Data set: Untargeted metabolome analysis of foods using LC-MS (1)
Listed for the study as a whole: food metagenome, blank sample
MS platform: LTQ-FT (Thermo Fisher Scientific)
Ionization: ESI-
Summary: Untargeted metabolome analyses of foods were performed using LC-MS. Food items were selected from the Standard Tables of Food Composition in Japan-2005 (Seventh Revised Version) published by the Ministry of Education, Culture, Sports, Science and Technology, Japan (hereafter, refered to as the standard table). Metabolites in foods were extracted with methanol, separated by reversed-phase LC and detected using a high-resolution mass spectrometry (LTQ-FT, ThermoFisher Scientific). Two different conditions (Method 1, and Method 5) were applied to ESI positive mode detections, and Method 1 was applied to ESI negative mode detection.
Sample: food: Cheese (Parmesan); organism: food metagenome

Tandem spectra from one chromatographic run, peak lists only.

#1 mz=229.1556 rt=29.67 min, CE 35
[185.1922,100]
[115.9274,55]
[211.1261,3]
[157.0145,2]
[99.9554,1]
[168.0479,1]

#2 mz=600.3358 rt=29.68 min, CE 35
[241.1193,100]
[340.2422,51]
[583.3758,47]
[582.3607,32]
[243.1860,26]
[242.1275,14]
[584.3929,12]
[197.1217,10]
[259.2203,9]
[341.2156,8]
[453.4119,8]
[358.4370,7]
[244.2773,6]
[224.1431,6]
[538.2524,5]
[195.0790,3]
[356.1914,3]
[454.5184,3]
[539.6574,2]
[321.1947,2]
[339.1320,2]
[357.8013,2]

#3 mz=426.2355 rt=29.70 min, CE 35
[280.1602,100]
[242.1893,42]
[408.3410,23]
[262.2116,16]
[224.0297,11]
[198.0154,6]
[382.4116,5]
[127.0298,4]
[409.3647,3]
[206.0097,3]
[183.1862,2]
[207.1072,2]
[180.1088,2]
[381.4287,1]
[127.9685,1]

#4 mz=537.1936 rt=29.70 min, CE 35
[436.2288,100]
[418.1625,6]
[376.1882,5]
[316.2329,2]
[334.0464,1]
[519.2854,1]
[518.3803,1]

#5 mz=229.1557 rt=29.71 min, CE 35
[185.1055,100]
[116.0518,47]
[211.0338,1]

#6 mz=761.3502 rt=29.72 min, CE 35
[743.3738,100]
[597.3234,42]
[725.3122,18]
[615.5239,9]
[517.4332,4]
[448.3609,2]
[614.4203,1]
[632.5590,1]
[594.3347,1]
[699.5548,1]

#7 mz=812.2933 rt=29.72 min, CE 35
[537.1772,100]
[722.1606,58]
[436.1550,49]
[662.3851,4]
[316.2109,3]
[495.2752,3]
[418.2265,2]
[376.2558,1]
[394.2881,1]

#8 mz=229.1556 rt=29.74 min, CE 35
[185.1747,100]
[115.9628,50]
[211.1333,2]

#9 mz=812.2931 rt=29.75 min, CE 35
[537.1185,100]
[722.1431,48]
[436.2377,42]
[662.3392,5]
[418.0660,2]
[376.2333,2]
[394.2385,1]
[768.5178,1]
[793.7869,1]

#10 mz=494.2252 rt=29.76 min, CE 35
[379.2102,100]
[450.3288,21]
[476.2591,19]
[268.1785,11]
[448.3197,8]
[171.0979,5]
[335.2472,5]
[350.1792,4]
[432.1906,3]
[278.1428,3]
[426.4255,2]
[195.1619,2]
[196.0581,2]
[181.1392,2]
[163.1480,2]
[433.3458,1]
[340.2018,1]
[322.1714,1]
[296.2516,1]

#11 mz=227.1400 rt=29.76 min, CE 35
[183.0925,100]
[130.0150,17]
[210.0977,15]
[113.9495,12]
[209.1402,4]
[181.1068,3]
[155.1677,2]

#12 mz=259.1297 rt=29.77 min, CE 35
[242.1311,100]
[241.2348,24]
[215.1844,10]
[145.1451,5]
[216.1465,5]
[128.0299,4]
[129.0644,3]
[131.0783,3]
[130.1063,2]
[146.1367,1]

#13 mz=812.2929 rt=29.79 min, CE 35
[537.1163,100]
[722.2551,49]
[436.2690,42]
[662.3610,4]
[418.1721,3]
[376.1512,3]
[519.3049,1]

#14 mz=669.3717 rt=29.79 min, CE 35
[242.1871,100]
[298.1530,71]
[315.2858,31]
[353.3170,25]
[452.2812,16]
[426.4701,15]
[651.5902,12]
[652.4818,11]
[370.3815,9]
[425.8077,8]
[483.5452,8]
[281.2538,7]
[540.4350,7]
[409.3735,6]
[443.6658,5]
[607.3894,4]
[598.4005,4]
[237.0149,4]
[554.5283,4]
[198.2093,3]
[299.2995,3]
[610.4044,3]

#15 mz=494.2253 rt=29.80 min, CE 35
[379.2411,100]
[476.2475,12]
[450.3749,9]
[335.2922,5]
[268.2131,4]
[448.2115,3]
[225.1341,2]
[340.2808,2]
[181.0058,1]
[350.1987,1]
[170.9539,1]
[426.3315,1]

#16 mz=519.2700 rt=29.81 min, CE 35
[259.1304,100]
[241.1412,22]
[334.1860,12]
[483.4403,10]
[501.2540,8]
[258.1707,7]
[183.8664,7]
[473.0675,5]
[439.2051,5]
[502.5192,5]
[171.2088,4]
[357.2883,4]
[197.1754,4]
[475.5339,3]
[374.9876,2]
[487.2819,2]
[474.8378,2]
[419.0312,2]
[500.2639,2]
[447.4354,2]
[369.3966,2]
[461.2751,2]

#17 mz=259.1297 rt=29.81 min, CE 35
[242.1414,100]
[241.1729,44]
[215.1711,19]
[145.1145,12]
[216.2071,7]
[129.0279,5]
[127.9967,5]
[130.0950,4]
[130.9236,2]
[146.0963,2]
[85.0494,2]
[197.2408,1]
[198.2511,1]

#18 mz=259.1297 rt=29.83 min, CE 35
[241.1123,100]
[127.9427,7]
[130.1200,4]
[215.1792,4]
[145.0509,2]

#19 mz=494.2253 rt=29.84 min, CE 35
[379.2105,100]
[450.2674,7]
[268.1064,7]
[476.2527,6]
[335.1507,5]
[448.2199,3]
[475.2811,2]
[426.1658,1]
[181.0678,1]
[432.2957,1]

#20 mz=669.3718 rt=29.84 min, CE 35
[242.2224,100]
[298.2567,71]
[315.2664,30]
[353.2699,21]
[426.3557,19]
[652.3669,13]
[370.3025,13]
[281.1408,10]
[409.2869,9]
[452.3777,8]
[651.5255,6]
[444.5176,6]
[198.2391,6]
[522.5056,6]
[224.1211,5]
[635.3141,5]
[540.3370,5]
[554.4180,4]
[483.4726,3]
[579.5654,3]
[443.4627,3]
[408.4268,3]

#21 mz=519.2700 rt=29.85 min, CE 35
[259.1743,100]
[240.9834,16]
[501.3078,9]
[502.3500,6]
[197.1902,6]
[429.4790,6]
[485.4549,5]
[282.2449,5]
[413.2383,5]
[227.0449,4]
[472.9420,4]
[253.1109,4]
[483.4703,4]
[334.2468,3]
[357.3948,3]
[510.0103,3]
[394.2965,3]
[370.7337,3]
[271.1595,3]
[356.0363,3]
[475.4006,3]
[488.8554,2]

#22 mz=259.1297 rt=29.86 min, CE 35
[242.1163,100]
[241.1022,27]
[215.1794,19]
[216.2025,11]
[145.0257,11]
[128.0508,6]
[129.0558,5]
[131.0869,3]
[130.1253,3]
[146.1418,2]
[84.9360,2]

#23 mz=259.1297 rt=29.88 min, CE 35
[241.1275,100]
[127.9856,7]
[130.0556,4]
[145.1480,3]

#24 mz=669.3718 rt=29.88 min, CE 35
[242.1498,100]
[298.2397,75]
[315.2761,33]
[353.1964,23]
[426.3055,19]
[370.2922,13]
[198.1150,13]
[598.5235,13]
[540.4911,12]
[652.5178,11]
[281.1619,9]
[651.7158,9]
[409.1892,8]
[444.4510,6]
[254.2878,4]
[651.0175,4]
[625.4062,4]
[443.5023,4]
[523.4918,3]
[554.3815,3]
[653.4074,3]
[608.4445,3]

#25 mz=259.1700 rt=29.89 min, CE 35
[241.0865,100]
[127.9366,6]
[215.2028,5]
[130.0123,5]
[145.0189,3]
[197.1766,1]

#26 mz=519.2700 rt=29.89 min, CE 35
[259.2600,100]
[500.6098,13]
[241.0365,11]
[485.5207,11]
[405.3604,10]
[334.2766,10]
[439.2548,6]
[483.2038,6]
[501.3876,6]
[183.9842,6]
[358.1254,5]
[475.4030,5]
[461.2303,5]
[345.1295,4]
[458.5188,4]
[473.2538,4]
[282.2617,3]
[389.2169,3]
[429.3533,3]
[454.3615,3]
[441.4554,3]
[197.1894,3]

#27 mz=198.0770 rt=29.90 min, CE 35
[154.0223,100]
[180.0103,58]
[112.0660,2]
[83.9187,2]
[126.1111,2]
[125.0016,1]

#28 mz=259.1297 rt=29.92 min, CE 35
[241.1137,100]
[215.2312,8]
[127.9465,7]
[145.0640,5]
[130.0908,5]

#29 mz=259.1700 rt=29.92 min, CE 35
[241.1083,100]
[215.1655,9]
[127.9350,7]
[145.1079,5]
[130.0487,4]

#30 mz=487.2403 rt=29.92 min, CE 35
[469.2998,100]
[358.3320,54]
[340.2578,34]
[241.2182,3]
[355.2365,3]
[470.2880,2]
[223.1755,2]
[443.2079,2]
[321.8527,1]
[179.9113,1]
[259.2485,1]
[224.0710,1]

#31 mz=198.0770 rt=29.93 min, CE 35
[154.0080,100]
[180.0219,54]
[125.9774,2]
[111.9518,2]
[83.9216,1]

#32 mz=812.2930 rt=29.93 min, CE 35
[537.1769,100]
[722.1442,50]
[436.1686,38]
[538.1689,27]
[723.2888,23]
[437.2497,12]
[662.4161,3]
[376.3231,2]
[769.6470,2]
[519.3099,1]
[769.0227,1]

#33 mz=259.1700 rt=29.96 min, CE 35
[241.1347,100]
[215.2264,15]
[145.0470,8]
[127.9882,6]
[130.0570,5]
[197.1430,2]
[85.0572,1]

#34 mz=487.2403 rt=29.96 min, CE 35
[469.2531,100]
[358.2480,54]
[340.3565,27]
[355.3095,5]
[470.1914,4]
[259.1938,3]
[224.0246,2]
[223.1620,2]
[356.2491,2]
[227.0394,1]
[180.0785,1]

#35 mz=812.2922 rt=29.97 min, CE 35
[537.1277,100]
[722.1093,56]
[436.2147,40]
[538.1821,32]
[723.2582,21]
[437.2036,13]
[662.3089,4]
[418.1735,3]
[376.1913,3]
[795.5793,1]
[769.4417,1]

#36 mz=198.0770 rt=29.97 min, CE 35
[153.9967,100]
[180.0849,57]
[126.0901,2]
[112.0040,2]
[84.0243,1]

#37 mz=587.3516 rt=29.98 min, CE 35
[543.4515,100]
[569.4162,4]
[525.4549,2]
[513.4476,2]
[557.2995,1]

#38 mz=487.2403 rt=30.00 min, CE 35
[469.3018,100]
[358.2217,54]
[340.2231,33]
[355.2100,9]
[470.3400,8]
[356.2361,3]
[259.1441,3]
[224.1551,3]
[241.1723,2]
[223.1275,2]
[227.2077,1]
[146.1084,1]
[145.0849,1]
[338.2394,1]
[337.2725,1]

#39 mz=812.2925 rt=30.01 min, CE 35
[537.1224,100]
[722.2219,60]
[436.2086,42]
[538.2583,38]
[723.2734,27]
[437.1299,11]
[376.1440,3]
[662.2496,3]
[418.1580,2]
[663.2558,2]
[332.2820,2]
[429.2841,1]
[377.1900,1]

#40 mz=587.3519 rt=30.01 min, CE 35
[543.4183,100]
[370.2780,3]
[569.4008,2]
[525.4797,2]
[513.5144,1]
[557.4139,1]

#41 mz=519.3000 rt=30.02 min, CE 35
[259.1517,100]
[502.2565,8]
[241.1544,6]
[405.4285,4]
[242.2069,3]
[485.4536,2]
[429.1428,2]
[243.8588,2]
[197.1448,2]
[501.1585,2]
[446.8314,2]
[475.2322,1]
[334.1058,1]
[193.0538,1]

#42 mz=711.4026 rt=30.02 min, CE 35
[582.4276,100]
[451.4260,6]
[469.4169,5]
[667.4833,5]
[484.3286,4]
[340.2669,3]
[323.3023,3]
[322.3290,2]
[694.7162,2]
[666.6227,2]
[355.4053,2]
[564.3184,2]
[701.7522,1]

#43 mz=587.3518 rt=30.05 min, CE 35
[543.5264,100]
[569.4744,3]
[557.5698,3]
[370.4396,2]
[369.6849,1]
[513.4610,1]
[525.4258,1]
[551.1590,1]

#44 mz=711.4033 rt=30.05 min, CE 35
[582.4434,100]
[340.3035,5]
[469.4252,4]
[451.2103,3]
[323.3669,3]
[667.5978,3]
[564.3908,3]
[305.1564,2]
[693.4280,2]
[694.2780,1]
[583.1301,1]
[322.2245,1]
[241.1324,1]

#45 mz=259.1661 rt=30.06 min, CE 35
[215.1393,100]
[145.0458,72]
[242.0894,71]
[216.1373,70]
[146.0251,27]
[84.9024,15]
[129.0672,12]
[241.1229,8]
[197.1686,8]
[198.2494,6]
[130.0833,5]
[127.9744,3]
[86.0502,3]
[113.0969,2]
[172.1031,2]
[131.0225,2]
[114.9181,2]
[101.0241,1]
[213.1946,1]
[173.1265,1]

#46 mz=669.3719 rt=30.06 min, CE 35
[242.1962,100]
[298.2722,73]
[315.2302,22]
[426.4581,21]
[243.0926,18]
[353.2720,17]
[299.1406,16]
[652.3600,16]
[452.3151,13]
[370.2658,11]
[198.1070,10]
[651.3089,8]
[653.4565,7]
[316.2996,7]
[281.2082,7]
[224.2040,6]
[453.4389,6]
[598.5405,6]
[541.4114,5]
[409.4078,4]
[608.7183,4]
[427.3884,4]

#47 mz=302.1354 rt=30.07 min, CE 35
[185.0587,100]
[187.0235,75]
[284.1603,35]
[95.9259,14]
[116.0191,11]
[131.0839,7]
[285.1295,7]
[272.1850,6]
[169.0983,5]
[260.2194,4]
[196.1118,4]
[113.9942,3]
[173.0130,3]
[241.2570,3]
[213.1174,3]
[266.1506,2]
[113.0599,2]
[242.0545,1]
[140.9253,1]
[263.9115,1]
[158.0554,1]
[156.8882,1]

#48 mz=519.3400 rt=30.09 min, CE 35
[259.1303,100]
[215.1775,3]
[483.4691,2]
[429.2923,2]
[502.3605,1]
[334.1942,1]
[485.4702,1]
[500.8228,1]
[241.1226,1]
[503.3384,1]

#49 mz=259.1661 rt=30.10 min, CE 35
[215.1391,100]
[145.0396,73]
[216.1616,62]
[242.1884,30]
[146.0266,19]
[84.9675,10]
[129.0928,8]
[241.1051,8]
[130.0037,6]
[198.2069,3]
[100.9373,2]
[173.0464,2]
[86.0307,2]
[213.2355,2]
[112.9854,1]
[114.9992,1]

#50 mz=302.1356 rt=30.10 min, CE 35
[187.0385,100]
[185.0036,68]
[284.1573,51]
[95.8588,16]
[131.0237,14]
[169.0865,11]
[285.1422,8]
[113.9832,8]
[260.2251,7]
[196.0202,5]
[113.0993,4]
[145.0934,4]
[258.1941,3]
[272.1756,3]
[173.1199,2]
[146.0554,2]
[157.0734,2]
[212.1833,1]
[268.0843,1]
[141.0637,1]
[140.0669,1]
[241.0553,1]

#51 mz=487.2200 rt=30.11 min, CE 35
[469.3191,100]
[358.2226,40]
[340.3234,25]
[355.3253,24]
[470.1966,17]
[224.1503,13]
[356.1716,8]
[259.2159,6]
[241.1325,3]
[338.2577,3]
[452.3216,3]
[227.1510,2]
[453.2888,1]
[210.0626,1]

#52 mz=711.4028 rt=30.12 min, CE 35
[582.4996,100]
[340.2710,4]
[469.4501,4]
[323.3197,3]
[451.4587,3]
[667.6646,2]
[564.3267,1]
[659.0284,1]
[226.1517,1]
[484.2642,1]
[636.5388,1]
[355.3618,1]

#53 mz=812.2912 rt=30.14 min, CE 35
[537.1418,100]
[722.1370,48]
[436.2761,42]
[662.2065,4]
[376.2528,4]
[418.1467,2]
[332.1222,2]
[429.3051,1]

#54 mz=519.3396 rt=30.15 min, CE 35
[259.1592,100]
[502.3846,4]
[501.0892,2]
[334.0265,2]
[485.2665,1]
[215.2584,1]
[358.0626,1]
[473.3599,1]
[475.2798,1]

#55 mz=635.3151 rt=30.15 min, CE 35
[617.4106,100]
[600.4671,14]
[593.3755,11]
[618.3262,10]
[575.5524,7]
[283.1264,3]
[560.3633,3]
[506.2877,3]
[542.4415,2]
[301.2479,1]
[599.8570,1]

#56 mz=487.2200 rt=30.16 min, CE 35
[469.2253,100]
[358.2397,38]
[355.2273,28]
[470.2027,25]
[340.2747,24]
[224.0986,10]
[356.1749,9]
[259.1733,6]
[338.2011,4]
[452.2260,2]
[226.9979,2]
[453.3269,2]
[373.3122,2]
[241.1076,2]
[451.1266,1]
[210.1429,1]
[242.0356,1]

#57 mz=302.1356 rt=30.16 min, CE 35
[187.0807,100]
[284.1689,40]
[185.0022,36]
[131.0338,12]
[95.9684,12]
[260.2452,9]
[169.0585,5]
[113.9422,5]
[285.1489,3]
[196.0273,3]
[116.0665,3]
[258.2239,3]
[272.2478,2]
[145.0392,2]
[146.0383,2]
[230.1554,2]
[268.2303,1]
[213.1005,1]

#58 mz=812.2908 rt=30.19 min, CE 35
[537.1181,100]
[722.1603,49]
[436.1743,49]
[662.4377,5]
[418.1335,3]
[376.2458,3]
[332.2227,2]
[429.2753,1]

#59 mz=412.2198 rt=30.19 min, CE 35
[266.1801,100]
[242.1002,32]
[248.2183,17]
[394.2435,16]
[224.0441,7]
[209.1070,7]
[127.0145,7]
[368.2694,5]
[180.0921,4]
[198.1648,4]
[206.1112,3]
[128.0648,2]
[207.2435,2]
[311.3499,2]
[349.2530,1]
[271.1708,1]
[169.1615,1]

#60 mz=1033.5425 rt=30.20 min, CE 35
[787.4413,100]
[1015.5754,30]
[744.4764,30]
[660.5682,28]
[677.4762,22]
[396.3257,19]
[743.3713,16]
[676.5107,15]
[916.5305,14]
[479.3284,10]
[449.2902,9]
[1016.4656,9]
[533.4219,9]
[461.3074,8]
[805.5804,5]
[759.4734,5]
[971.3979,4]
[751.6581,4]
[726.5710,4]
[409.4136,4]
[659.8508,4]
[562.6213,3]

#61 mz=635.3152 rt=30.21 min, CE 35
[617.4049,100]
[600.4868,13]
[593.4777,11]
[575.5095,10]
[618.4748,8]
[560.5132,4]
[301.2023,2]
[506.5395,2]
[516.4644,2]
[599.2663,1]

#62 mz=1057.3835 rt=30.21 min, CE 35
[740.3452,100]
[967.2107,71]
[639.2977,40]
[865.3154,7]
[956.3998,6]
[579.2900,6]
[739.7310,4]
[722.3530,3]
[621.2643,2]
[519.1901,2]

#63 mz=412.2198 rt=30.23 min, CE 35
[266.1361,100]
[242.1190,29]
[248.2249,18]
[394.2322,17]
[224.2025,8]
[209.1948,8]
[126.9192,7]
[368.3253,5]
[198.1919,5]
[128.0301,3]
[206.1145,3]
[180.1514,2]
[350.2827,2]
[395.2963,2]
[207.1866,1]
